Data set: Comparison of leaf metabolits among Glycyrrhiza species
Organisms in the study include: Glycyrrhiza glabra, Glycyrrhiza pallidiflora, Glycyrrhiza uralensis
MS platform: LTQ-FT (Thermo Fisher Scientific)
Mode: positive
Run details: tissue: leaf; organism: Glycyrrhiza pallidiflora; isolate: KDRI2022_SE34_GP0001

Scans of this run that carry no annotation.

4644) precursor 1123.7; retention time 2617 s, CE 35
<peaks>
863.5 <2.6>
898.6 <1.4>
948.6 <1.5>
994.6 <7.9>
1037.7 <3.8>
1061.7 <1.5>
1065.6 <100.0>
1066.7 <2.6>
1095.6 <3.5>
1105.6 <24.6>
</peaks>

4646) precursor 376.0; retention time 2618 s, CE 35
<peaks>
308.0 <100.0>
</peaks>

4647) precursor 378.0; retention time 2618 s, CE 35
<peaks>
310.0 <100.0>
</peaks>

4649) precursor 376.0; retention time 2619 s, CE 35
<peaks>
308.0 <100.0>
</peaks>

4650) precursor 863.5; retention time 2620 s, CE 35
<peaks>
351.2 <2.7>
413.3 <2.4>
465.4 <4.0>
499.4 <2.8>
535.3 <79.4>
569.3 <100.0>
701.5 <2.6>
707.4 <2.8>
765.6 <2.8>
793.5 <11.8>
</peaks>

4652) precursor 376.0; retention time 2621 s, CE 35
<peaks>
308.0 <100.0>
</peaks>

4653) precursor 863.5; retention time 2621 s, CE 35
<peaks>
351.3 <2.8>
413.3 <2.2>
465.3 <4.0>
499.3 <2.9>
535.3 <73.3>
569.3 <100.0>
570.4 <2.9>
701.5 <2.9>
707.5 <2.6>
793.4 <11.2>
</peaks>

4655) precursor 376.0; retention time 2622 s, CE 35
<peaks>
308.0 <100.0>
</peaks>

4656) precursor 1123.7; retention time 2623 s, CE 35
<peaks>
863.5 <2.0>
898.6 <1.9>
948.6 <1.5>
994.6 <6.5>
1037.6 <4.2>
1061.7 <1.6>
1065.6 <100.0>
1066.6 <3.4>
1095.7 <3.6>
1105.7 <23.2>
</peaks>

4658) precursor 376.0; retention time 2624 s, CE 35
<peaks>
308.0 <100.0>
</peaks>

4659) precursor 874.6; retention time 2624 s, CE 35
<peaks>
549.3 <17.3>
565.3 <13.1>
567.4 <14.3>
730.0 <12.2>
744.1 <45.9>
786.6 <18.7>
800.6 <100.0>
852.7 <10.3>
856.3 <17.7>
857.3 <22.9>
</peaks>

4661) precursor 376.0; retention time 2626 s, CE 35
<peaks>
308.0 <100.0>
</peaks>
